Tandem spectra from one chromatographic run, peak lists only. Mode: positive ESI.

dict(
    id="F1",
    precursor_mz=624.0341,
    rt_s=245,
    peaks=[(331.955, 2.6), (393.972, 2.8), (455.986, 3.5), (475.992, 2.8), (477.989, 7.6), (540.006, 14.1), (540.998, 2.4), (558.018, 6.4), (622.029, 100.0), (624.036, 2.8)]
)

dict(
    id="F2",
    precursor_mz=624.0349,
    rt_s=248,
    peaks=[(393.973, 5.0), (413.977, 2.5), (415.974, 2.3), (455.984, 3.4), (475.993, 3.5), (477.989, 7.8), (540.007, 14.9), (558.014, 6.0), (622.029, 100.0), (624.039, 2.2)]
)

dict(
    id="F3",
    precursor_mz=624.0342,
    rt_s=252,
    peaks=[(290.935, 2.5), (393.971, 5.5), (415.968, 3.8), (455.987, 4.0), (475.993, 5.0), (477.988, 9.1), (540.004, 18.4), (558.017, 7.3), (622.029, 100.0), (624.028, 3.9)]
)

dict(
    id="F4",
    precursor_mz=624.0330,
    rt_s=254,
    peaks=[(331.955, 3.2), (393.971, 4.5), (395.971, 2.4), (455.986, 3.1), (475.991, 3.5), (477.989, 6.5), (540.007, 20.0), (558.013, 6.2), (622.029, 100.0), (624.033, 3.9)]
)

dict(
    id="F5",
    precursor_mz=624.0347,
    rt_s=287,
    peaks=[(331.957, 2.6), (351.961, 2.4), (393.970, 3.3), (413.978, 3.2), (455.985, 3.3), (475.996, 3.3), (477.988, 5.9), (540.006, 15.0), (558.014, 3.7), (622.029, 100.0)]
)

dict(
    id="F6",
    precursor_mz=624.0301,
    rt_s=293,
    peaks=[(393.972, 4.8), (413.977, 3.4), (455.985, 4.2), (475.994, 3.8), (477.990, 6.4), (540.004, 12.9), (541.009, 3.3), (558.017, 4.4), (622.029, 100.0), (624.036, 3.7)]
)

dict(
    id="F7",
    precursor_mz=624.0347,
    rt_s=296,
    peaks=[(289.942, 3.2), (413.977, 2.8), (415.975, 2.7), (455.987, 3.9), (475.995, 4.5), (477.987, 9.0), (540.005, 16.5), (558.016, 5.6), (622.030, 100.0), (624.034, 3.8)]
)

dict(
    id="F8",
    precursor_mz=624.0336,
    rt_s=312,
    peaks=[(329.958, 2.9), (331.955, 3.6), (393.970, 5.1), (415.973, 5.0), (455.987, 4.8), (477.990, 9.9), (540.005, 14.1), (558.016, 4.8), (622.030, 100.0), (624.026, 3.0)]
)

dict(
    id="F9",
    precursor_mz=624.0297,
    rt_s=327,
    peaks=[(331.953, 2.8), (393.970, 4.1), (415.972, 3.8), (455.990, 3.5), (475.993, 4.1), (477.989, 5.8), (540.007, 10.9), (558.017, 4.3), (622.029, 100.0), (624.034, 2.5)]
)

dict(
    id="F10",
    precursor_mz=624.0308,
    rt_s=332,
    peaks=[(331.956, 3.2), (393.970, 3.6), (413.976, 3.6), (455.988, 4.5), (475.990, 2.4), (477.993, 4.2), (540.007, 15.8), (558.016, 4.7), (622.029, 100.0), (624.036, 3.0)]
)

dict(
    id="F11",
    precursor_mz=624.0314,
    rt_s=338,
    peaks=[(393.970, 2.2), (413.976, 2.9), (415.972, 2.2), (455.987, 4.0), (477.990, 6.0), (478.989, 1.8), (540.007, 13.6), (558.014, 7.0), (622.029, 100.0), (624.035, 3.3)]
)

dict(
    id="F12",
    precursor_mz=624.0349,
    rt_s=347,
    peaks=[(331.957, 3.0), (393.972, 3.9), (413.974, 3.2), (475.994, 4.4), (477.988, 4.1), (540.007, 14.9), (541.010, 3.6), (558.019, 5.4), (622.029, 100.0), (624.036, 3.4)]
)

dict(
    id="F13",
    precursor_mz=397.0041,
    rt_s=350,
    peaks=[(168.057, 35.3), (169.062, 47.1), (204.032, 100.0), (204.073, 18.3), (205.036, 21.1), (206.031, 44.9), (220.027, 87.7), (221.030, 25.0), (222.026, 23.9), (267.997, 23.0)]
)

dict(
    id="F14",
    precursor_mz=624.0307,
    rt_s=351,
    peaks=[(331.958, 3.0), (351.960, 2.7), (393.967, 2.9), (413.979, 3.9), (455.985, 2.9), (475.993, 5.8), (477.990, 5.5), (540.007, 14.7), (558.020, 3.9), (622.030, 100.0)]
)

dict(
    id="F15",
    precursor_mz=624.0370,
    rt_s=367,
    peaks=[(393.973, 2.8), (413.978, 4.4), (415.975, 3.6), (457.984, 2.8), (475.993, 3.0), (477.991, 9.7), (540.006, 13.3), (558.016, 5.2), (622.029, 100.0), (624.033, 3.6)]
)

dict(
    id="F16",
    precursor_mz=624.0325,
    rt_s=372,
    peaks=[(351.962, 3.1), (393.973, 5.4), (413.974, 3.0), (455.988, 4.6), (475.995, 4.4), (477.990, 5.8), (540.005, 13.2), (558.016, 5.7), (622.030, 100.0), (624.034, 3.3)]
)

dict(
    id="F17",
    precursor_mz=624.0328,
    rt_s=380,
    peaks=[(329.964, 3.0), (331.955, 4.3), (351.958, 3.4), (393.967, 4.8), (413.977, 3.3), (455.988, 3.2), (477.993, 4.6), (540.005, 13.6), (558.014, 5.9), (622.029, 100.0)]
)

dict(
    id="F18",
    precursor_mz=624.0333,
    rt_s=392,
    peaks=[(289.943, 2.7), (393.972, 4.9), (413.977, 2.7), (415.976, 3.3), (455.984, 3.7), (477.989, 4.6), (540.006, 13.0), (558.019, 3.5), (622.029, 100.0), (624.032, 4.2)]
)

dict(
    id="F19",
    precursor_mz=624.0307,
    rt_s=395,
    peaks=[(331.954, 2.8), (393.974, 3.8), (413.976, 3.3), (415.969, 3.5), (455.987, 3.3), (477.990, 6.7), (540.008, 13.5), (558.014, 4.3), (622.030, 100.0), (624.037, 2.9)]
)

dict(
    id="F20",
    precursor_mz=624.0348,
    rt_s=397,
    peaks=[(393.972, 3.7), (413.974, 2.5), (455.991, 2.4), (475.997, 3.4), (477.988, 4.9), (540.007, 15.0), (541.006, 3.1), (558.014, 7.2), (622.030, 100.0), (624.028, 2.0)]
)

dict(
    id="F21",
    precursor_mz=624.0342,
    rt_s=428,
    peaks=[(351.957, 3.5), (393.972, 6.6), (413.984, 4.4), (415.978, 4.4), (475.996, 2.9), (477.991, 7.0), (540.005, 15.1), (558.019, 6.1), (622.029, 100.0), (624.029, 3.7)]
)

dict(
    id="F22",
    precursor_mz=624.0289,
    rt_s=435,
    peaks=[(331.952, 2.8), (393.970, 4.5), (413.975, 3.8), (415.970, 2.2), (455.985, 4.3), (475.998, 2.9), (477.986, 5.7), (540.004, 12.9), (558.016, 6.2), (622.029, 100.0)]
)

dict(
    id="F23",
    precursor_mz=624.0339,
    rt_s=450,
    peaks=[(331.956, 3.0), (393.972, 2.5), (395.968, 2.9), (413.978, 3.4), (455.984, 3.5), (475.994, 5.0), (477.986, 7.1), (540.006, 16.4), (558.017, 6.3), (622.029, 100.0)]
)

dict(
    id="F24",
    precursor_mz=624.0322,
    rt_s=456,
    peaks=[(352.951, 2.7), (413.978, 2.5), (415.973, 4.6), (455.990, 3.1), (457.987, 2.5), (475.995, 5.1), (477.987, 5.4), (540.004, 16.0), (622.029, 100.0), (624.039, 2.5)]
)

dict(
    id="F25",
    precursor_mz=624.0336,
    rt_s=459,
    peaks=[(291.942, 2.4), (351.971, 2.4), (393.970, 5.1), (413.978, 2.6), (415.970, 3.1), (455.988, 3.4), (475.995, 3.3), (477.988, 4.8), (540.007, 15.2), (622.029, 100.0)]
)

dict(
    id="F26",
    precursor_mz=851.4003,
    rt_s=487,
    peaks=[(230.154, 9.0), (276.187, 10.5), (437.195, 100.0), (438.195, 15.7), (440.230, 8.8), (443.171, 8.8), (485.995, 8.3), (558.777, 8.6), (567.148, 9.2), (573.466, 9.1)]
)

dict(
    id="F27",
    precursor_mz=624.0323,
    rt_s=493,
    peaks=[(248.980, 2.5), (270.003, 2.4), (393.971, 2.5), (413.974, 4.7), (475.993, 7.3), (477.988, 7.1), (540.006, 15.9), (558.008, 4.1), (622.029, 100.0), (624.033, 5.9)]
)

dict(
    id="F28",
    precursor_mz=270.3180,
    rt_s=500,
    peaks=[(98.044, 6.9), (102.134, 10.0), (136.004, 6.9), (136.974, 7.1), (156.091, 6.8), (174.106, 6.9), (184.208, 7.7), (186.223, 46.7), (216.012, 7.4), (270.316, 100.0)]
)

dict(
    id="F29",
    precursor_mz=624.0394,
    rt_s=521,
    peaks=[(351.961, 4.4), (393.974, 2.8), (415.972, 3.9), (455.989, 3.4), (475.995, 6.8), (477.992, 8.4), (540.003, 16.0), (558.015, 5.7), (622.030, 100.0), (624.037, 3.7)]
)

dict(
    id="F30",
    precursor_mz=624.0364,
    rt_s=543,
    peaks=[(204.973, 2.3), (248.980, 2.2), (267.940, 2.9), (331.954, 3.4), (393.976, 3.0), (414.967, 2.3), (477.988, 4.2), (540.006, 12.0), (558.020, 5.5), (622.030, 100.0)]
)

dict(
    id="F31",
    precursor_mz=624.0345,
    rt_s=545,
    peaks=[(331.959, 4.0), (393.970, 6.4), (455.987, 3.7), (475.991, 3.6), (477.987, 9.5), (540.004, 14.9), (541.008, 4.0), (558.019, 3.7), (622.029, 100.0), (624.033, 4.0)]
)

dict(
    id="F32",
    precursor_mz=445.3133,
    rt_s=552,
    peaks=[(180.882, 10.3), (225.047, 9.6), (267.116, 10.9), (332.227, 10.0), (357.387, 12.3), (360.253, 9.7), (386.215, 9.9), (388.175, 13.7), (410.122, 10.2), (445.314, 100.0)]
)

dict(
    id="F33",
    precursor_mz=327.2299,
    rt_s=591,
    peaks=[(107.084, 8.8), (152.953, 12.8), (158.017, 8.7), (166.973, 10.9), (203.018, 9.4), (233.991, 9.5), (245.900, 8.8), (255.104, 9.9), (267.204, 8.7), (327.231, 100.0)]
)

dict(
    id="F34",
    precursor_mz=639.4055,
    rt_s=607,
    peaks=[(301.135, 9.4), (324.178, 9.4), (327.230, 12.3), (329.243, 9.6), (359.268, 9.6), (368.993, 9.7), (385.177, 13.1), (404.725, 10.4), (570.015, 11.3), (639.410, 100.0)]
)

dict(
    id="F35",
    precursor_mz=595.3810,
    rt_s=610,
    peaks=[(194.030, 11.1), (200.113, 10.4), (255.066, 11.1), (301.141, 16.4), (320.057, 10.2), (343.136, 10.7), (363.910, 12.2), (592.243, 10.2), (592.289, 10.5), (595.381, 100.0)]
)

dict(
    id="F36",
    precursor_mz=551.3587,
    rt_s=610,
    peaks=[(220.115, 12.1), (241.110, 10.7), (282.246, 11.5), (286.173, 11.9), (289.180, 10.5), (297.072, 11.0), (298.091, 11.0), (301.144, 17.8), (341.077, 11.3), (551.354, 100.0)]
)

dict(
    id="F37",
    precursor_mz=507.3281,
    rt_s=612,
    peaks=[(140.074, 11.0), (185.136, 12.5), (198.066, 10.3), (268.059, 10.6), (304.195, 10.0), (355.053, 9.8), (403.191, 10.0), (440.192, 9.7), (460.173, 10.0), (507.329, 100.0)]
)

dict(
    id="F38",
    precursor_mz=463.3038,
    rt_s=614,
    peaks=[(163.119, 10.3), (178.944, 10.5), (203.893, 11.3), (301.145, 10.6), (326.145, 10.0), (337.156, 13.5), (351.161, 10.1), (377.182, 11.3), (405.824, 10.9), (463.304, 100.0)]
)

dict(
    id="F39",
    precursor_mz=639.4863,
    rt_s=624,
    peaks=[(321.207, 30.2), (339.222, 100.0), (340.223, 23.6), (343.221, 11.1), (357.233, 87.4), (358.233, 27.8), (358.291, 9.6), (375.242, 12.6), (376.244, 12.3), (639.483, 19.1)]
)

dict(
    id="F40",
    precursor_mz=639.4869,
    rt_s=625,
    peaks=[(321.214, 32.2), (327.224, 20.5), (339.223, 100.0), (340.228, 23.6), (343.227, 27.0), (355.218, 32.4), (357.232, 95.7), (358.236, 32.2), (375.244, 42.4), (376.242, 17.6)]
)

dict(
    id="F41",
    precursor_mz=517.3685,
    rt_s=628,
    peaks=[(105.862, 8.9), (129.973, 8.4), (151.014, 9.0), (159.030, 8.8), (164.932, 10.2), (219.090, 8.2), (321.207, 8.8), (358.876, 9.2), (397.191, 9.3), (517.369, 100.0)]
)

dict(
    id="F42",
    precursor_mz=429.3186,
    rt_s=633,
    peaks=[(134.056, 7.1), (142.001, 6.7), (163.068, 7.5), (196.093, 7.6), (322.217, 7.1), (325.316, 6.8), (327.227, 15.4), (338.299, 6.3), (340.229, 6.2), (429.319, 100.0)]
)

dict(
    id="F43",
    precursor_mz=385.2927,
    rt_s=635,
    peaks=[(109.113, 5.4), (166.011, 5.4), (284.070, 5.8), (303.171, 5.3), (327.228, 10.6), (328.220, 5.7), (328.857, 5.6), (338.157, 5.4), (345.241, 5.4), (385.292, 100.0)]
)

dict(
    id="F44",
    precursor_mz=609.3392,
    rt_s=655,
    peaks=[(188.101, 11.6), (189.035, 11.9), (279.996, 11.6), (327.238, 24.6), (328.220, 11.9), (344.234, 11.6), (345.234, 13.6), (467.287, 12.1), (559.105, 12.5), (609.340, 100.0)]
)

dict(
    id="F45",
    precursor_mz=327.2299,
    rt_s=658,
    peaks=[(62.962, 11.9), (67.000, 15.9), (159.035, 11.2), (199.962, 11.7), (205.175, 12.9), (241.193, 11.9), (263.042, 11.7), (298.070, 11.9), (303.184, 18.5), (327.230, 100.0)]
)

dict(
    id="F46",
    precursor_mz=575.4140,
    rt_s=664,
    peaks=[(173.095, 10.7), (179.072, 13.0), (184.950, 13.0), (297.244, 10.7), (302.161, 10.7), (355.208, 13.7), (358.877, 12.3), (397.104, 11.7), (461.036, 10.7), (575.413, 100.0)]
)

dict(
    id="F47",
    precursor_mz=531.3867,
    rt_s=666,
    peaks=[(151.996, 11.5), (170.975, 11.0), (207.136, 10.4), (303.184, 11.3), (355.136, 10.4), (360.996, 10.8), (362.262, 14.3), (391.143, 11.2), (413.146, 11.5), (531.384, 100.0)]
)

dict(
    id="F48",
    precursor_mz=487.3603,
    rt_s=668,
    peaks=[(107.088, 7.8), (141.128, 7.9), (171.027, 9.2), (192.944, 7.2), (217.953, 10.2), (247.923, 8.1), (251.139, 7.1), (269.976, 7.1), (271.068, 7.0), (487.360, 100.0)]
)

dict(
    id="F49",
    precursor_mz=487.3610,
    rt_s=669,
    peaks=[(114.928, 9.3), (184.888, 10.4), (187.113, 10.7), (189.133, 10.7), (224.990, 11.0), (288.856, 10.4), (297.922, 9.4), (400.669, 9.0), (427.195, 8.7), (487.360, 100.0)]
)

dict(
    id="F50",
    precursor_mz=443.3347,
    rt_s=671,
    peaks=[(209.932, 4.6), (230.015, 4.2), (264.970, 5.4), (285.081, 4.3), (298.836, 4.6), (323.212, 6.0), (323.873, 5.4), (341.237, 11.1), (428.148, 4.3), (443.335, 100.0)]
)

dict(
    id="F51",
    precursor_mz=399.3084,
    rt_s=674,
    peaks=[(134.948, 5.6), (135.082, 7.0), (238.967, 6.2), (261.268, 5.8), (284.340, 6.2), (317.842, 6.3), (343.235, 9.4), (362.920, 10.5), (379.312, 6.6), (399.306, 100.0)]
)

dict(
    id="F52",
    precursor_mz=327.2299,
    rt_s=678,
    peaks=[(137.137, 10.1), (156.934, 10.7), (169.831, 11.1), (185.125, 10.7), (205.982, 9.6), (261.091, 9.8), (285.173, 22.1), (303.185, 19.7), (325.219, 13.9), (327.230, 100.0)]
)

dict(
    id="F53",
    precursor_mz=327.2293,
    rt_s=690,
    peaks=[(107.087, 14.7), (122.107, 12.3), (131.004, 12.7), (149.127, 12.1), (165.983, 14.3), (213.887, 12.7), (250.997, 15.3), (251.182, 12.3), (285.172, 13.6), (327.232, 100.0)]
)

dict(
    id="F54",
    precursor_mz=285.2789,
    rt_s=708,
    peaks=[(105.068, 59.6), (121.100, 61.8), (133.100, 55.2), (135.078, 100.0), (137.132, 66.7), (145.103, 61.2), (147.119, 55.2), (210.885, 57.9), (215.145, 56.8), (227.174, 52.4)]
)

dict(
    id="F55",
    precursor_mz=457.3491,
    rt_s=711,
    peaks=[(131.931, 10.6), (135.002, 10.1), (135.922, 10.9), (158.997, 10.6), (174.988, 11.7), (201.121, 10.1), (215.090, 10.1), (380.312, 10.7), (417.190, 12.5), (457.349, 100.0)]
)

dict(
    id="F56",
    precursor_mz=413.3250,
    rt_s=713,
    peaks=[(141.074, 14.2), (161.997, 13.7), (184.891, 13.2), (202.030, 12.0), (224.949, 13.3), (226.924, 12.5), (324.223, 15.7), (357.128, 12.1), (360.250, 16.1), (413.319, 100.0)]
)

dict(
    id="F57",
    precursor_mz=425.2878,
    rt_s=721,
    peaks=[(128.989, 12.9), (153.093, 9.1), (155.035, 9.9), (173.011, 9.4), (174.994, 12.4), (190.020, 9.3), (195.054, 9.4), (216.037, 8.9), (407.289, 9.5), (425.288, 100.0)]
)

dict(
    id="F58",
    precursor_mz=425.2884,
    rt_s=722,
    peaks=[(141.960, 10.8), (174.989, 18.9), (175.008, 13.2), (177.006, 14.6), (185.011, 11.0), (189.006, 14.7), (191.030, 10.5), (341.199, 11.6), (343.197, 11.9), (425.287, 100.0)]
)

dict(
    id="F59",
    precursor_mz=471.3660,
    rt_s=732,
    peaks=[(124.037, 9.9), (144.996, 13.1), (179.188, 11.2), (203.023, 11.5), (288.164, 9.9), (311.930, 11.0), (317.888, 10.1), (359.245, 10.8), (469.367, 11.3), (471.363, 100.0)]
)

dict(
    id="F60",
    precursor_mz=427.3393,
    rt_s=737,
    peaks=[(107.086, 12.4), (132.954, 10.3), (144.977, 11.8), (157.032, 10.3), (175.009, 10.8), (187.140, 10.7), (201.793, 11.3), (303.171, 11.5), (324.330, 14.0), (427.340, 100.0)]
)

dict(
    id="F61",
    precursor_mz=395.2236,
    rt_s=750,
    peaks=[(98.966, 36.8), (167.037, 41.4), (170.997, 73.0), (173.012, 88.1), (174.993, 100.0), (189.006, 59.3), (209.087, 71.2), (313.166, 47.6), (331.177, 48.7), (333.170, 44.8)]
)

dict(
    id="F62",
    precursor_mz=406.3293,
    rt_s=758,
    peaks=[(135.124, 13.4), (207.122, 13.6), (233.167, 13.4), (264.239, 12.8), (285.140, 13.0), (360.321, 100.0), (360.396, 20.3), (361.330, 22.2), (371.223, 12.6), (406.326, 51.2)]
)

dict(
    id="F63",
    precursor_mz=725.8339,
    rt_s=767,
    peaks=[(255.152, 24.0), (400.253, 24.9), (409.764, 28.9), (438.291, 47.5), (496.350, 29.9), (497.329, 27.8), (525.356, 22.4), (526.358, 26.7), (621.417, 32.8), (725.824, 100.0)]
)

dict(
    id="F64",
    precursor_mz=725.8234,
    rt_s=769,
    peaks=[(99.080, 27.5), (215.144, 26.1), (291.215, 27.8), (351.224, 38.6), (380.251, 45.2), (389.257, 40.1), (409.257, 40.1), (447.295, 33.6), (467.306, 28.0), (725.829, 100.0)]
)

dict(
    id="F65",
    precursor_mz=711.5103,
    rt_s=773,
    peaks=[(108.086, 100.0), (117.090, 49.4), (137.105, 48.7), (157.124, 46.9), (166.130, 34.1), (175.134, 67.8), (186.124, 35.4), (233.176, 33.0), (447.294, 29.9), (563.372, 29.5)]
)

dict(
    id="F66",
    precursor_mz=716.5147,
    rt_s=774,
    peaks=[(117.091, 58.1), (175.134, 100.0), (186.122, 54.7), (389.250, 56.5), (409.264, 42.8), (447.292, 42.2), (467.304, 58.7), (505.332, 44.4), (525.349, 45.1), (621.426, 53.8)]
)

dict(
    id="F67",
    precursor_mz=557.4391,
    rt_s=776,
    peaks=[(134.970, 10.0), (156.007, 10.2), (278.936, 12.6), (288.151, 12.1), (327.224, 12.4), (384.234, 11.6), (397.754, 12.9), (432.111, 12.2), (537.308, 10.5), (557.436, 100.0)]
)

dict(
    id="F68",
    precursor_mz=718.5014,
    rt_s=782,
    peaks=[(117.090, 52.6), (175.132, 60.7), (389.251, 62.0), (409.265, 70.8), (447.290, 94.0), (467.313, 100.0), (496.333, 91.4), (525.350, 61.9), (554.370, 47.2), (563.378, 45.3)]
)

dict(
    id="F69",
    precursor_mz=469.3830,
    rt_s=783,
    peaks=[(132.988, 7.5), (160.989, 8.9), (161.024, 8.1), (206.936, 7.5), (209.081, 8.1), (270.807, 8.4), (274.990, 8.4), (432.867, 7.6), (466.343, 8.0), (469.384, 100.0)]
)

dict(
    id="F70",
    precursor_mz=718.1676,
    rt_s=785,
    peaks=[(117.092, 68.3), (175.132, 49.0), (233.177, 54.2), (380.246, 48.1), (389.251, 52.4), (409.263, 49.7), (438.791, 51.0), (447.291, 100.0), (496.323, 58.9), (505.335, 58.0)]
)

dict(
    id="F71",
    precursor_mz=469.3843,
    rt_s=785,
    peaks=[(160.984, 11.6), (211.167, 10.2), (219.088, 10.8), (243.130, 9.6), (249.127, 9.2), (269.128, 11.1), (273.114, 9.9), (466.287, 10.1), (466.535, 13.6), (469.387, 100.0)]
)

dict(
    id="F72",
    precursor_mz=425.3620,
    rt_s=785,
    peaks=[(159.001, 11.3), (189.003, 14.7), (199.055, 10.7), (205.036, 8.9), (221.091, 8.6), (221.117, 8.6), (337.161, 8.6), (341.198, 15.6), (385.234, 9.9), (425.362, 100.0)]
)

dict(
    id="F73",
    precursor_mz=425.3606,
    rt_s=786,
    peaks=[(128.962, 8.5), (153.000, 12.7), (153.022, 8.3), (181.029, 9.9), (185.014, 11.4), (186.981, 11.6), (188.999, 14.9), (359.200, 9.1), (423.340, 16.4), (425.361, 100.0)]
)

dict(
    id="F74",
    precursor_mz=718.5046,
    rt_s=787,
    peaks=[(380.742, 48.6), (389.252, 64.5), (409.265, 86.1), (438.289, 100.0), (447.291, 75.5), (467.306, 56.2), (467.811, 48.1), (496.329, 60.6), (505.333, 45.6), (621.414, 75.6)]
)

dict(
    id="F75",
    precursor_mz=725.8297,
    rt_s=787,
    peaks=[(380.245, 12.1), (389.252, 8.9), (409.267, 8.9), (438.285, 15.5), (447.296, 11.2), (466.296, 8.9), (467.311, 11.1), (505.335, 9.9), (679.462, 9.4), (725.828, 100.0)]
)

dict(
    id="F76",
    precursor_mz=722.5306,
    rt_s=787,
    peaks=[(380.245, 73.5), (389.252, 80.0), (409.268, 64.2), (438.287, 69.9), (447.293, 83.7), (467.312, 100.0), (496.332, 53.1), (525.347, 63.0), (563.379, 72.1), (679.461, 58.0)]
)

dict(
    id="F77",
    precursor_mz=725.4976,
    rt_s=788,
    peaks=[(175.133, 14.7), (380.248, 13.3), (409.269, 13.2), (438.289, 21.6), (447.293, 13.3), (496.325, 15.0), (496.823, 12.2), (554.371, 12.4), (563.380, 11.4), (725.497, 100.0)]
)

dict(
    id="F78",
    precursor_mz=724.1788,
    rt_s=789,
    peaks=[(175.133, 55.1), (380.244, 75.9), (389.252, 85.0), (409.267, 65.8), (438.286, 62.4), (447.296, 85.6), (467.306, 100.0), (554.367, 63.7), (622.429, 53.6), (679.457, 73.1)]
)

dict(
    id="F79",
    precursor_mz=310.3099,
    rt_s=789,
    peaks=[(112.107, 8.1), (121.101, 7.3), (137.965, 7.3), (144.140, 9.9), (163.147, 8.3), (164.876, 7.6), (188.011, 8.5), (222.965, 10.1), (250.022, 7.8), (310.311, 100.0)]
)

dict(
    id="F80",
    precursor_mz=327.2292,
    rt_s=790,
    peaks=[(67.999, 16.4), (124.090, 14.6), (145.020, 12.7), (204.854, 12.9), (215.890, 15.2), (231.211, 13.7), (231.897, 13.5), (244.884, 18.5), (284.298, 20.2), (327.228, 100.0)]
)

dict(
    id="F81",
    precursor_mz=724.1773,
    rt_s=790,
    peaks=[(186.126, 50.0), (233.176, 49.0), (380.249, 51.0), (389.252, 54.0), (409.268, 100.0), (438.292, 59.0), (438.794, 70.4), (447.294, 74.3), (467.304, 55.0), (496.331, 48.1)]
)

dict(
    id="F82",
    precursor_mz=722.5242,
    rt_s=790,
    peaks=[(117.091, 56.6), (233.176, 64.8), (380.247, 60.0), (389.252, 86.6), (409.270, 81.6), (438.289, 62.0), (447.293, 66.1), (467.308, 100.0), (496.332, 66.6), (505.331, 60.4)]
)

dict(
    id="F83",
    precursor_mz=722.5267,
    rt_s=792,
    peaks=[(117.090, 77.8), (380.243, 61.6), (389.251, 85.7), (409.268, 77.6), (438.291, 100.0), (447.293, 61.6), (467.306, 62.2), (505.334, 67.9), (525.853, 60.7), (563.374, 81.2)]
)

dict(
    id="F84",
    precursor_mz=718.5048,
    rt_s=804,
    peaks=[(117.092, 48.0), (175.133, 48.6), (389.250, 57.1), (409.267, 64.0), (438.289, 100.0), (447.294, 75.4), (467.309, 85.4), (496.330, 62.3), (505.336, 48.8), (563.377, 48.5)]
)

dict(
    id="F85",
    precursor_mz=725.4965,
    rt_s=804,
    peaks=[(389.252, 13.7), (409.270, 12.0), (438.289, 15.2), (447.291, 15.4), (467.308, 15.6), (496.327, 14.9), (505.333, 11.3), (525.355, 12.0), (679.462, 12.5), (725.496, 100.0)]
)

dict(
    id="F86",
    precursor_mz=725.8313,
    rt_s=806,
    peaks=[(351.226, 8.0), (389.252, 11.0), (409.264, 9.2), (438.289, 10.5), (438.788, 7.8), (447.292, 12.3), (467.308, 10.0), (496.330, 8.0), (621.418, 8.8), (725.831, 100.0)]
)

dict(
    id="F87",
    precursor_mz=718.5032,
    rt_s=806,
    peaks=[(117.091, 68.1), (175.133, 86.0), (233.175, 63.7), (409.268, 91.2), (438.289, 100.0), (447.294, 88.5), (467.309, 96.7), (496.330, 81.4), (505.334, 83.3), (563.375, 63.2)]
)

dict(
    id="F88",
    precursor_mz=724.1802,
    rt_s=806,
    peaks=[(409.264, 88.1), (438.286, 65.7), (447.291, 80.2), (467.305, 100.0), (467.810, 64.7), (496.332, 83.5), (505.333, 77.9), (525.353, 85.2), (621.415, 70.9), (679.459, 62.5)]
)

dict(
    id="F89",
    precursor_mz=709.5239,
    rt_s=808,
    peaks=[(108.086, 94.0), (115.075, 65.7), (117.091, 94.9), (137.107, 100.0), (166.128, 48.7), (175.133, 78.7), (233.175, 48.1), (389.252, 53.0), (447.294, 40.6), (505.337, 57.9)]
)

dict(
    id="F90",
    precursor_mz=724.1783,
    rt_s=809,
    peaks=[(380.244, 92.8), (389.253, 75.6), (409.268, 85.6), (438.288, 100.0), (447.293, 76.5), (467.308, 91.6), (467.811, 55.6), (496.330, 89.8), (563.377, 70.9), (621.419, 64.1)]
)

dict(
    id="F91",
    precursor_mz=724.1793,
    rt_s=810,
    peaks=[(175.133, 56.2), (380.247, 76.8), (389.252, 77.4), (409.266, 93.1), (438.287, 77.1), (447.293, 86.8), (467.308, 55.0), (496.330, 100.0), (505.335, 68.8), (563.377, 53.3)]
)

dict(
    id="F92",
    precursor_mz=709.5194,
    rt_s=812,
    peaks=[(108.086, 100.0), (117.091, 60.4), (137.107, 83.6), (157.121, 61.4), (166.128, 52.2), (175.133, 90.4), (233.174, 75.4), (389.251, 43.0), (447.292, 66.7), (505.335, 75.8)]
)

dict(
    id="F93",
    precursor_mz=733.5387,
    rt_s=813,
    peaks=[(117.091, 18.2), (121.028, 12.3), (157.121, 11.3), (175.137, 11.5), (179.073, 13.9), (205.762, 13.4), (291.220, 12.3), (675.291, 25.2), (731.501, 13.0), (733.546, 100.0)]
)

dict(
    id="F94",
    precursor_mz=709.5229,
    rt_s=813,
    peaks=[(108.084, 76.3), (115.075, 51.4), (117.090, 100.0), (137.106, 61.0), (157.122, 57.3), (175.133, 76.4), (233.174, 86.6), (389.251, 52.0), (563.380, 49.1), (679.455, 53.0)]
)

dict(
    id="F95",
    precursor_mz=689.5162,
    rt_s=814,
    peaks=[(166.123, 4.4), (177.090, 4.7), (186.127, 5.4), (211.042, 4.7), (215.061, 5.0), (232.127, 5.0), (389.355, 4.7), (406.167, 4.7), (407.277, 4.9), (689.517, 100.0)]
)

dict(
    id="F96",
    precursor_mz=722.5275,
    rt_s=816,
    peaks=[(380.247, 74.4), (389.251, 68.7), (409.266, 61.9), (409.767, 66.2), (438.288, 94.6), (447.293, 87.2), (467.312, 70.8), (496.329, 71.1), (505.333, 100.0), (679.461, 74.2)]
)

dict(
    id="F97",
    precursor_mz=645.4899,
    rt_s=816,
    peaks=[(138.009, 3.5), (167.927, 3.6), (169.192, 3.4), (321.180, 3.9), (389.308, 3.4), (484.117, 3.6), (537.519, 4.9), (624.412, 3.8), (643.464, 3.5), (645.494, 100.0)]
)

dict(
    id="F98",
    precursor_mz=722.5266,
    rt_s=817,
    peaks=[(380.246, 68.9), (389.250, 75.4), (409.267, 92.0), (438.287, 100.0), (438.789, 65.5), (447.293, 81.2), (467.310, 88.4), (496.329, 84.5), (525.352, 69.4), (621.416, 61.1)]
)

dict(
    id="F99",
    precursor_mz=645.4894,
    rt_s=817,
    peaks=[(215.136, 8.9), (300.115, 7.6), (327.223, 7.6), (389.323, 9.9), (409.132, 7.7), (553.494, 10.4), (589.547, 9.4), (634.465, 7.7), (643.444, 13.5), (645.490, 100.0)]
)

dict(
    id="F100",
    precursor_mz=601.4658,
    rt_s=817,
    peaks=[(179.000, 2.4), (181.980, 1.9), (232.988, 1.9), (263.084, 1.9), (293.208, 2.2), (302.116, 2.1), (453.372, 1.9), (473.920, 2.0), (599.534, 1.9), (601.466, 100.0)]
)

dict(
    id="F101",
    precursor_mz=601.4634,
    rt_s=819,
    peaks=[(121.066, 2.4), (178.996, 2.7), (210.090, 2.4), (210.986, 3.5), (214.985, 3.8), (387.196, 3.0), (484.961, 2.6), (582.493, 2.6), (599.507, 2.9), (601.464, 100.0)]
)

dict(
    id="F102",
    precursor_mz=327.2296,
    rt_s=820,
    peaks=[(121.108, 13.3), (135.080, 14.5), (166.096, 21.5), (171.119, 14.3), (185.136, 15.5), (228.934, 12.3), (257.287, 14.9), (297.940, 14.5), (325.212, 28.6), (327.230, 100.0)]
)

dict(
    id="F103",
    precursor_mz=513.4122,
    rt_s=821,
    peaks=[(256.260, 2.3), (283.265, 2.2), (325.102, 1.2), (341.782, 1.4), (357.068, 1.9), (418.095, 1.1), (493.270, 1.7), (505.601, 1.3), (511.358, 2.5), (513.413, 100.0)]
)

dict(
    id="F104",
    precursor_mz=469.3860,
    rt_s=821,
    peaks=[(121.101, 4.6), (149.098, 4.1), (242.842, 4.6), (296.162, 4.0), (384.421, 4.2), (385.173, 4.7), (449.230, 4.0), (466.533, 4.1), (467.203, 5.1), (469.386, 100.0)]
)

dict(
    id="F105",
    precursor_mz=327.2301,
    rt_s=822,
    peaks=[(124.088, 20.1), (154.965, 11.9), (165.115, 14.7), (191.024, 14.1), (253.130, 12.0), (284.299, 12.9), (288.110, 12.0), (325.217, 22.4), (325.324, 23.6), (327.228, 100.0)]
)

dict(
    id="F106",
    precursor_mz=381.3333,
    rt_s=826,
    peaks=[(167.997, 11.4), (185.174, 11.4), (214.257, 10.8), (257.261, 10.7), (284.323, 11.0), (310.136, 12.9), (323.219, 11.0), (338.392, 11.7), (361.181, 16.7), (381.336, 100.0)]
)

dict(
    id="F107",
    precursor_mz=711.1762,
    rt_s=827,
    peaks=[(108.085, 80.2), (115.075, 57.9), (117.091, 73.8), (137.108, 74.9), (157.120, 66.9), (166.128, 89.3), (175.133, 100.0), (389.252, 48.4), (505.335, 62.3), (563.378, 45.1)]
)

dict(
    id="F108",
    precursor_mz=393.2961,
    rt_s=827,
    peaks=[(125.037, 23.5), (134.098, 100.0), (135.095, 27.0), (149.024, 55.6), (158.967, 25.2), (211.071, 22.2), (265.997, 22.5), (271.995, 21.2), (274.091, 21.2), (323.273, 25.6)]
)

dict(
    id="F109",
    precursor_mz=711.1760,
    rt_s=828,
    peaks=[(108.085, 100.0), (115.075, 50.3), (117.091, 59.1), (137.108, 67.2), (157.120, 61.9), (166.128, 53.8), (175.133, 74.5), (233.177, 61.0), (389.255, 49.2), (621.418, 54.2)]
)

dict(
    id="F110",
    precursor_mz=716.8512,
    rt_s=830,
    peaks=[(175.133, 76.1), (186.123, 55.6), (380.246, 83.2), (389.251, 67.0), (409.267, 89.0), (438.287, 83.4), (438.787, 48.3), (447.293, 66.2), (467.309, 100.0), (505.332, 53.6)]
)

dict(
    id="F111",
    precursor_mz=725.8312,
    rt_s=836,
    peaks=[(389.251, 6.3), (409.269, 8.9), (438.285, 9.2), (438.792, 4.9), (447.296, 7.1), (467.307, 6.9), (505.330, 4.8), (621.420, 4.8), (679.458, 5.0), (725.829, 100.0)]
)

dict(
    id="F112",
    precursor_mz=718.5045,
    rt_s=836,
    peaks=[(175.132, 59.7), (186.123, 48.1), (389.252, 42.8), (409.269, 100.0), (409.763, 50.0), (438.287, 51.7), (447.292, 61.8), (467.306, 71.3), (505.333, 54.0), (525.851, 46.5)]
)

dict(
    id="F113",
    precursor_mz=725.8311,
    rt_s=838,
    peaks=[(175.134, 7.0), (389.250, 7.3), (409.269, 8.6), (447.293, 8.3), (467.309, 8.4), (467.812, 6.8), (496.327, 8.0), (525.352, 6.2), (554.869, 6.4), (725.831, 100.0)]
)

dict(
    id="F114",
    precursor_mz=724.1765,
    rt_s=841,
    peaks=[(117.091, 49.8), (389.253, 66.4), (409.266, 77.9), (438.287, 65.2), (438.793, 51.8), (447.293, 100.0), (467.306, 64.7), (468.316, 48.8), (496.333, 68.9), (621.419, 49.9)]
)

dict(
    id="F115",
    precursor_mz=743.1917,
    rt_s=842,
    peaks=[(267.181, 75.4), (380.245, 83.3), (437.278, 92.1), (438.298, 95.3), (447.291, 78.0), (467.309, 100.0), (496.340, 91.1), (621.416, 70.2), (679.464, 70.7), (726.151, 85.8)]
)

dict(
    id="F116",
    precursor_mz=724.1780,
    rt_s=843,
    peaks=[(186.123, 69.8), (380.245, 100.0), (389.252, 74.5), (409.268, 85.7), (438.287, 92.6), (447.292, 71.3), (467.309, 75.2), (496.328, 78.0), (505.333, 75.5), (563.371, 59.8)]
)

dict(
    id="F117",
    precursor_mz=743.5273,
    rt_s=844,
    peaks=[(244.168, 49.4), (313.207, 57.3), (351.224, 55.2), (438.286, 69.0), (496.325, 82.0), (554.373, 100.0), (583.895, 73.6), (612.928, 53.6), (725.480, 53.1), (725.829, 79.9)]
)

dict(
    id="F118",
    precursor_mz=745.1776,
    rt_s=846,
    peaks=[(117.090, 13.0), (409.269, 19.2), (447.290, 14.4), (448.298, 11.4), (467.298, 13.4), (496.325, 24.2), (563.379, 12.7), (679.466, 17.0), (725.500, 12.8), (745.179, 100.0)]
)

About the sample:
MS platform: maXis
Sample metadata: blank or medium control
Run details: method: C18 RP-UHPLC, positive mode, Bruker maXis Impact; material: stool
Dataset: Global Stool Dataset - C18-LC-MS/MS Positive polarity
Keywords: Stool
